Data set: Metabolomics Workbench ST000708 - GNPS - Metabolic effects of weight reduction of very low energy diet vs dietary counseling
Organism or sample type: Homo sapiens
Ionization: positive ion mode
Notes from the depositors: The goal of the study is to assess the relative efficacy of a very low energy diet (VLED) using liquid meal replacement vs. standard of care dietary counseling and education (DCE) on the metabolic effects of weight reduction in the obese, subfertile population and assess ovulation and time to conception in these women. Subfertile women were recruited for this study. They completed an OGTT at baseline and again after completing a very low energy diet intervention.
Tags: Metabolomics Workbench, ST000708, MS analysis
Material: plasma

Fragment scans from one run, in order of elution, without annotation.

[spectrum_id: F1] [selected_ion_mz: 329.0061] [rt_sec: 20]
ProductMz|Int.
98.9846|100
329.0047|66
252.9978|38
174.9922|32
176.9874|19
250.9980|17
80.9759|8
312.1563|5
311.1000|4
291.0044|4
228.1190|4
237.0938|3
269.0997|2
312.1154|2
184.0440|2
183.0796|2
283.1010|2
312.1817|2
297.1261|2
293.0014|1
293.0449|1
161.0894|1
139.0157|1
235.0363|1
201.1286|1
198.1273|1
184.0888|1
179.0792|1

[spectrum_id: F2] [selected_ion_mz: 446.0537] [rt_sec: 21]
ProductMz|Int.
200.0644|100
326.9790|35
364.0610|26
262.9280|25
364.1051|22
114.8946|22
184.0917|20
112.8956|19
162.9803|17
386.0951|15
326.9959|14
208.0095|13
104.9943|12
96.9263|12
347.9477|11
347.9766|11
282.0761|10
277.0096|10
184.1028|8
149.9830|7
116.8857|6
207.9909|6
125.0213|4
387.0706|4
385.9773|4
140.9947|3
315.1263|3
304.0924|3

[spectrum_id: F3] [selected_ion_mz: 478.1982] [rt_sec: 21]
ProductMz|Int.
478.1960|100
313.9973|42
149.9917|21
112.8937|18
460.1987|14
114.8921|13
450.2081|12
380.0439|9
200.0624|9
298.0275|8
380.6729|8
276.9011|6
320.7271|6
461.4198|5
202.9688|5
200.0845|4
322.7081|4
304.7450|4
134.0155|4
116.8869|3
314.0269|3
424.9278|2
395.9851|2
377.1932|2
268.8300|1
246.7910|1

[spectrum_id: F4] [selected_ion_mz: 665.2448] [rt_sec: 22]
ProductMz|Int.
292.8749|100
234.9141|54
136.9394|53
316.9163|53
554.8433|45
218.9425|41
300.9457|39
114.8914|37
629.2154|29
629.2426|29
318.9137|28
485.0667|28
332.8981|28
567.7499|28
566.9429|28
370.7992|27
112.8944|27
222.9915|26
529.2172|25
294.8672|25
482.9232|24
138.9384|24
387.1046|24
320.9206|23
308.8398|23
604.9310|22
564.9494|21
334.8897|21

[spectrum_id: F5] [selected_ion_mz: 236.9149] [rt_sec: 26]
ProductMz|Int.
138.9385|100
136.9396|63
236.9132|41
114.8988|2
195.1391|2
176.8766|1
176.8959|1
160.0694|1
98.9787|1

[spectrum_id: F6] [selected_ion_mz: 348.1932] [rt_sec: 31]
ProductMz|Int.
331.0078|100
120.0821|95
331.1605|62
348.1953|57
331.2504|43
288.0025|42
252.9965|38
98.9827|37
176.9886|35
244.0227|32
313.2730|24
331.0482|21
331.0333|20
113.0614|19
244.0035|18
266.1478|17
331.2868|16
159.0747|14
313.2593|12
103.0586|11
286.0363|11
284.0204|11
265.9767|11
265.1211|11
103.0529|9
174.9910|9
171.9900|9
331.1798|8

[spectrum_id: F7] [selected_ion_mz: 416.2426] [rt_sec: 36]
ProductMz|Int.
119.0857|100
120.0900|67
135.0800|7
282.1431|5
136.0853|4
399.2598|3
133.0659|3
363.2927|3
147.0657|2

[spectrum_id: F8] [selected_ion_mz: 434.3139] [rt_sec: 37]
ProductMz|Int.
417.2170|100
434.3107|94
119.0860|26
120.0888|16
135.0797|9
59.0639|7
136.0849|7
121.0944|5
416.2898|5
374.2376|5
282.1490|4
389.1602|4
107.0881|4
281.1394|3
416.2167|3
296.1155|3
398.3212|2
351.1923|2
108.0885|2
374.2544|2
283.1309|2
112.0460|2
417.2612|1
417.3217|1
111.0434|1
399.3232|1
129.0557|1
147.0872|1

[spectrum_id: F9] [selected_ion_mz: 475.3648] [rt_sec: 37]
ProductMz|Int.
475.3635|100
376.2617|63
100.1130|4
416.2189|3
88.1194|2
415.2569|2
415.2127|2
293.1891|2
251.0421|2
307.1149|2
302.1951|2
440.3503|1
59.0637|1
302.1753|1
355.2296|1
473.8388|1
457.3660|1
414.2049|1
387.1900|1
88.1098|1
83.0849|1
119.0921|1

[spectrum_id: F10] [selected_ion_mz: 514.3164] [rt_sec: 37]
ProductMz|Int.
514.3162|100
100.1124|15
415.2117|14
119.0865|5
416.2088|2
414.2220|2
367.9958|2
135.0845|2
55.0583|1
512.6801|1
281.1391|1
83.0849|1
454.2787|1

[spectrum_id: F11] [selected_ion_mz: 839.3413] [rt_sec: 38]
ProductMz|Int.
453.1647|100
839.3428|18
425.1371|18
463.3651|15
464.3656|15
451.7449|2
425.1731|1
779.0215|1

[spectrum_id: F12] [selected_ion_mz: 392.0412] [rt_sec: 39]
ProductMz|Int.
149.0235|100
150.0281|55
332.0485|54
376.2609|38
357.2070|37
375.2415|37
331.0583|36
308.2056|33
271.9484|29
330.9877|21
374.2333|19
167.0441|13
211.1782|11
357.0575|11
112.8974|10
296.9182|10
189.1362|8
374.2462|8
84.0847|7
331.8138|7
309.1721|7
275.2020|7
113.1337|6
95.1034|6
207.1081|6
141.0716|4
332.0709|4
309.1907|3

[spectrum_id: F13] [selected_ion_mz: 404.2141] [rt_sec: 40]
ProductMz|Int.
387.1920|100
331.1301|64
175.0147|17
404.2173|10
275.0674|6
105.0701|3
231.0770|3
121.0645|2
227.0466|2
267.1199|1

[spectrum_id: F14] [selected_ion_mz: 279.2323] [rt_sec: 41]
ProductMz|Int.
98.9761|100
159.0324|69
149.0234|68
158.9961|53
201.0453|45
279.2317|32
219.0532|22
219.0891|13
205.0899|5
243.2175|4
81.0704|4
261.2202|4
95.0861|4
54.9900|3
171.0354|3
177.0071|3
121.0249|3
109.1016|3
177.0457|2
93.0335|2
219.0170|2
93.0695|2
145.0958|2
261.1921|2
137.1310|2
173.0600|2
157.0490|2
128.0641|2

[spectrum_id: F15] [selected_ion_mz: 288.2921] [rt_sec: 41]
ProductMz|Int.
288.2901|100
253.2151|34
149.0585|19
271.2280|10
207.2077|8
217.1958|8
235.2073|8
271.1885|5
137.1308|4
253.1803|4
221.1593|4
151.1429|4
270.2383|4
211.1678|4
81.0722|4
119.0927|3
67.0541|3
135.1178|3
147.1192|2
57.0732|2
120.1036|2
55.0553|2
271.2676|2
214.2483|2
165.1261|2
253.1357|2
109.1015|2
102.0901|2

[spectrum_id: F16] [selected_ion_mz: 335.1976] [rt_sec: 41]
ProductMz|Int.
335.1956|100
216.9414|19
149.0258|17
151.0640|9
152.0610|5
317.1848|5
149.0592|2

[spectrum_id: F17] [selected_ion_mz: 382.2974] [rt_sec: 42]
ProductMz|Int.
346.0163|100
329.2400|22
347.2506|22
301.2548|18
347.2601|17
319.2563|16
302.0174|12
305.2300|9
284.0100|9
214.0522|7
348.7597|6
303.2364|6
261.9596|6
115.0770|6
242.0172|5
302.0376|4
287.2407|4
267.2120|4
253.2131|4
245.1966|4
123.0779|4
212.0167|4
203.1388|4
365.2672|3
284.0311|3
281.1696|3
84.0800|2
123.1171|2

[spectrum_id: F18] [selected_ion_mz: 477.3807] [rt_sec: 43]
ProductMz|Int.
477.3766|100
102.1284|23
337.0379|3
459.3006|3
282.2491|3
460.3634|3
417.1904|2
88.1101|2
417.2280|2
421.1111|2
357.2055|1
417.3397|1
393.0814|1
417.0558|1
352.2067|1
394.2211|1
389.1957|1
416.9859|1
123.0959|1

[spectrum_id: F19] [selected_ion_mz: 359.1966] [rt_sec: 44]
ProductMz|Int.
359.1966|100
342.0950|35
341.2065|16
298.9485|14
341.1788|9
256.9665|8
240.9903|7
257.9676|6
324.2601|6
230.0502|4
216.9510|4
299.0908|4
299.0224|3
251.0477|3
342.2534|3
81.0705|3
342.1266|3
306.2510|2
298.9826|2
341.2544|2
165.0654|2
317.1609|2
279.2280|2
280.9218|2
214.9590|2
197.1004|2
182.1244|1
177.0867|1

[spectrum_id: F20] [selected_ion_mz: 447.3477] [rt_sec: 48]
ProductMz|Int.
387.1955|100
447.3430|58
331.1304|55
429.3273|31
411.3192|17
331.1479|16
175.0135|15
353.1897|14
346.0173|12
297.1279|10
401.3299|10
165.0281|8
411.3428|8
353.2117|8
332.1382|7
241.0649|6
388.1935|6
387.3161|6
331.2616|5
391.1254|5
388.2073|5
430.2100|4
149.0250|4
149.0448|4
413.2486|4
227.0480|4
383.3251|3
119.0852|3

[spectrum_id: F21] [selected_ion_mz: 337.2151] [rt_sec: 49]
ProductMz|Int.
337.2189|100
216.9483|22
254.1449|7
277.2155|6
319.2263|5
295.2124|4
250.2274|4
133.0626|3
309.1514|2
172.9401|2
281.1262|2
276.9453|2
256.9556|2
123.0562|2
160.1189|2
277.0035|2
109.1048|1
212.1414|1
200.1118|1
236.1350|1
55.0544|1
55.0712|1
219.1124|1
216.9803|1
129.0707|1

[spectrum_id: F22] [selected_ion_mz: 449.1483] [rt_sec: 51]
ProductMz|Int.
393.0857|100
449.1508|80
337.0246|49
260.9941|9
431.3582|7
413.3378|5
403.3542|5
389.3392|3
147.1185|3
83.0483|2
175.0157|2
389.2607|1
286.9723|1

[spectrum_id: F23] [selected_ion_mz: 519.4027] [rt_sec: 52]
ProductMz|Int.
519.4052|100
501.3983|49
483.3786|31
355.1080|26
184.0714|14
459.1645|13
405.2929|9
459.2408|9
399.1210|8
385.3219|7
313.0900|6
185.0735|5
187.1511|5
223.1613|5
256.9626|5
465.3851|5
345.2819|4
501.3426|4
501.4338|4
407.3183|4
455.3850|3
139.1125|3
502.3687|3
501.3094|3
465.3455|3
163.1623|3
403.2989|3
397.1216|3

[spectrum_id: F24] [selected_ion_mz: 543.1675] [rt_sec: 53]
ProductMz|Int.
543.1679|100
487.1021|55
184.0731|11
422.9311|4
483.1617|4
483.2517|4
185.0786|3
482.9272|2
421.9176|2
483.0857|2
421.0777|2
423.2486|1
463.1073|1
437.2093|1
184.0975|1
541.6050|1
482.9880|1
472.3456|1
365.2459|1

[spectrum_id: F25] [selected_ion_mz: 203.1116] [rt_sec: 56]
ProductMz|Int.
82.9979|100
143.0548|85
203.1120|75
101.0091|67
102.0948|27
111.0038|16
147.1129|14
115.0600|13
161.0928|12
143.0210|11
161.9686|10
101.9542|10
185.0430|9
173.0933|7
143.0098|6
120.9399|6
158.0790|5
101.0350|4
84.9992|4
157.0947|3
60.0469|3
119.0224|3
101.9714|3
70.0662|2
185.0997|2
127.0728|2
125.0254|2

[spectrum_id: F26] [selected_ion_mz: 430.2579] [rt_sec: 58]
ProductMz|Int.
88.1134|100
430.2614|79
249.1618|9
369.9801|5
309.9802|5
359.2470|4
333.2943|4
310.1852|4
94.0748|3
151.1049|3
250.1765|2
413.2178|1
395.3539|1
384.3434|1
312.2319|1

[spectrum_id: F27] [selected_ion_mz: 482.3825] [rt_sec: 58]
ProductMz|Int.
465.3635|100
447.3456|97
429.3364|71
482.3882|52
279.2332|39
411.3265|29
383.3255|15
387.3263|10
283.1734|9
401.3477|8
305.2375|7
305.2014|6
157.0965|6
426.1235|6
329.2462|5
321.2054|5
315.2533|5
419.3502|5
411.3020|5
147.1171|5
400.0475|5
223.1648|5
121.1041|4
319.2404|4
287.1974|4
401.3616|4
331.2642|4
149.1302|4

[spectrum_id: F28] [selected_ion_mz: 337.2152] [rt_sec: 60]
ProductMz|Int.
337.2170|100
216.9470|17
302.2184|6
254.1430|5
276.9457|5
98.9774|4
309.2271|3
303.2572|2
256.9975|2
254.1746|2
235.1600|2
319.2688|2
296.1577|2
251.1694|2
236.1432|2
84.0835|2
221.1473|2
218.1664|2
209.0966|2
195.0736|1
172.9454|1
84.0990|1
142.0562|1
127.0487|1
277.0082|1
253.1563|1
246.9605|1
105.0680|1

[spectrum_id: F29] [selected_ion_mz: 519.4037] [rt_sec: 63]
ProductMz|Int.
519.4043|100
184.0711|65
501.3200|50
501.4031|29
501.3823|27
185.0753|20
403.3834|15
124.9999|12
104.1093|11
389.3429|10
483.3787|9
305.2513|9
501.3614|8
355.2679|7
323.2838|7
483.4247|5
167.0615|5
159.1149|5
177.1154|3
436.2323|3
105.1280|3
104.0973|3
100.0152|2

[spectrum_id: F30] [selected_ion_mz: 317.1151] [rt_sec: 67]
ProductMz|Int.
256.9660|100
317.1154|66
282.2505|18
196.9757|14
299.2722|14
196.9598|10
98.9735|6
68.0698|2

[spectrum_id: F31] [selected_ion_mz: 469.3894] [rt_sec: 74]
ProductMz|Int.
415.3534|100
469.3849|98
433.3746|81
415.3788|37
467.8892|26
451.3761|25
349.1240|22
405.3816|18
273.2238|15
433.3513|12
433.4025|12
284.1837|10
104.1023|9
367.3512|6
237.1615|5
219.2043|4

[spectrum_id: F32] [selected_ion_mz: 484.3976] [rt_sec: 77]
ProductMz|Int.
467.3760|100
431.3476|81
449.3573|59
403.3618|58
484.4014|55
413.3357|37
389.3459|33
184.0712|32
279.2328|25
411.2545|22
263.2336|22
291.2419|19
421.3592|17
301.2149|17
449.3979|15
431.3710|13
413.3493|11
407.3546|11
466.3130|10
431.4002|8
421.3773|7
387.3293|7
383.3230|7
213.1297|7
209.1469|7
161.1361|6
245.2194|6
123.0251|5

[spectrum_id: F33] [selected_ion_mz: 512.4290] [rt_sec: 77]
ProductMz|Int.
477.3945|100
495.4046|86
495.4185|56
459.3832|54
431.3852|46
441.3662|42
495.3839|22
459.4068|21
363.2984|17
476.3621|14
333.2754|12
510.7985|10
193.1880|9
184.0660|9
417.3568|5
349.3527|4
153.1543|3
109.1006|2

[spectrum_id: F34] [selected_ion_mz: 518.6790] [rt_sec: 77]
ProductMz|Int.
500.3984|100
455.1882|76
104.1092|27
184.0746|24
403.2935|18

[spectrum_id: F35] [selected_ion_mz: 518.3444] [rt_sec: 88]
ProductMz|Int.
459.2487|100
313.2740|25
146.9816|16
104.1081|4
86.0980|2

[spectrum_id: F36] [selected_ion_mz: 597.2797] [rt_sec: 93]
ProductMz|Int.
597.2871|100
496.3434|15
104.1071|8
431.1750|3
184.0755|2
537.2928|2
285.0166|2
535.2723|2
313.2810|1
496.3892|1
518.3106|1
497.3652|1
595.3843|1
534.2839|1
162.9468|1
507.2711|1
60.0871|1
479.2741|1
479.2596|1

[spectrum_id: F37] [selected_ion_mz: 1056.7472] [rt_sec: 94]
ProductMz|Int.
518.3219|100
1056.7448|71
459.2514|6
534.2985|2
519.3254|2
535.2878|2
561.3170|1
1013.6732|1

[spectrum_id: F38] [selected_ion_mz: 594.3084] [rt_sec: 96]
ProductMz|Int.
594.3104|100
184.0725|24
534.2847|13
478.2642|9
431.1921|6
104.1094|5
419.1889|3
475.2152|3
162.9444|3
592.4374|3
415.1932|1
125.0007|1
496.3335|1
295.1965|1
449.1855|1
535.2556|1
592.4850|1
576.5071|1
222.9666|1
482.7414|1
282.0392|1

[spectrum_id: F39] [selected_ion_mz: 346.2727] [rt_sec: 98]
ProductMz|Int.
329.0050|100
98.9839|76
302.0368|32
252.9970|31
214.0486|31
174.9925|30
284.0219|25
175.0078|23
176.9904|20
115.1238|16
250.9941|16
242.0051|15
329.0933|14
256.0203|13
124.9684|10
152.9830|8
214.0692|8
258.0418|7
212.0357|6
198.0190|6
194.0234|6
243.0371|5
143.0108|5
186.0560|5
285.9893|4
155.0895|4
247.1903|4
83.0872|3

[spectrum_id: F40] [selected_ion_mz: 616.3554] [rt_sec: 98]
ProductMz|Int.
616.3571|100
557.2820|28
433.2940|25
518.3253|12
513.1890|9
534.3008|7
453.1870|4
557.3174|4
262.0852|4
459.2387|3
518.3898|3
534.2740|3
513.2292|2
556.3093|2
475.2213|2
203.0112|2
557.1573|2
104.1035|2
556.3443|2
419.2538|1
452.2372|1
433.2634|1
86.0982|1
534.3310|1
411.2990|1
146.9857|1

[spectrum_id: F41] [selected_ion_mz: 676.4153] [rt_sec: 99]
ProductMz|Int.
676.4180|100
184.0732|17
616.2901|11
513.1843|3
518.3300|1
658.4025|1
617.3293|1
617.2881|1
616.1605|1
500.2422|1
513.2083|1
556.2611|1
124.9983|1
441.1819|1
304.0189|1
203.0089|1

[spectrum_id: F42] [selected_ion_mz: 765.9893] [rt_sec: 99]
ProductMz|Int.
518.3235|100
459.2451|36
765.9859|23
707.3557|4
519.3217|4
104.1068|4
460.2533|3
184.0696|2
583.3492|1
541.7744|1
707.3813|1

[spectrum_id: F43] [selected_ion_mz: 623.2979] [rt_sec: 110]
ProductMz|Int.
623.2986|100
184.0722|76
343.1953|61
185.0770|16
522.3569|6
104.1074|5
497.3452|4
621.4256|3
124.9967|3
605.4026|3
563.3347|2
621.3842|2
321.1902|2

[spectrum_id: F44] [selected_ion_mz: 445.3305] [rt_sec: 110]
ProductMz|Int.
445.3343|100
385.2193|15
385.2395|12
385.2079|11
389.1935|8
316.1906|7
359.1928|6
429.1116|4
401.2193|4
265.2260|3

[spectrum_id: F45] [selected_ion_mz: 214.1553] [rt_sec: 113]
ProductMz|Int.
197.1313|100
214.1527|80
155.0824|27
113.0319|24
197.1518|13
127.0916|11
155.0691|7
113.0424|6
197.0854|3
172.1363|2

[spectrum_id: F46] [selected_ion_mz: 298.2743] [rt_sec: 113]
ProductMz|Int.
298.2771|100
155.0506|12
263.2250|11
256.9589|10
155.0825|10
215.1513|9
263.2380|8
173.0839|6
102.0953|6
281.2598|5
221.1194|5
196.9239|4
84.0866|4
177.9484|4
163.0675|4
281.2038|4
256.1389|4
127.0907|4
242.1015|2
197.0973|2
183.0636|2
168.0023|2
112.0434|2
102.1229|2

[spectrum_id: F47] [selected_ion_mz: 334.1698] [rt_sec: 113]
ProductMz|Int.
334.1716|100
281.2490|17
81.0738|5
332.1395|4
185.1481|4
317.2694|4
125.9534|4
95.0861|3
149.0318|3
117.0668|2
332.1575|1
299.2603|1
281.2752|1
263.0800|1
232.1110|1
71.0886|1

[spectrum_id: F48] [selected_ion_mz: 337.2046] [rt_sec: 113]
ProductMz|Int.
319.1970|100
320.3099|23
170.9921|21
319.3129|11
319.2266|9
156.9795|9
128.9841|9
185.0016|8
136.9855|6
122.9722|5
197.0061|5
211.0286|4
199.0215|3
124.9927|3
58.0483|2
84.0785|2
182.9929|2
167.0468|2
128.0208|1
127.0899|1
122.9912|1

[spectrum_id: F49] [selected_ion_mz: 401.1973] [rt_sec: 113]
ProductMz|Int.
401.1974|100
341.1811|6
319.1918|5
341.0849|5
307.1271|3

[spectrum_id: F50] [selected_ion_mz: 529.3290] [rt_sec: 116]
ProductMz|Int.
529.3302|100
492.3434|15
104.1082|9
499.7948|6
445.2069|5
327.2931|3
492.2805|3
527.6432|2
162.9486|2
240.1003|2
473.1289|1
433.2308|1
470.2524|1
492.3139|1
184.0716|1
493.3252|1
327.2792|1
86.0991|1
286.9446|1
490.7810|1
433.2764|1
489.2398|1
433.1933|1
118.9267|1
60.0905|1
488.2971|1
309.2048|1
297.2774|1

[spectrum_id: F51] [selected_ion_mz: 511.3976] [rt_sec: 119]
ProductMz|Int.
184.0736|100
493.3491|59
185.0765|30
104.1081|22
125.0001|7
328.2938|6
105.1116|6
509.7348|5
86.0978|4
434.2779|3
258.1103|2
166.0621|2
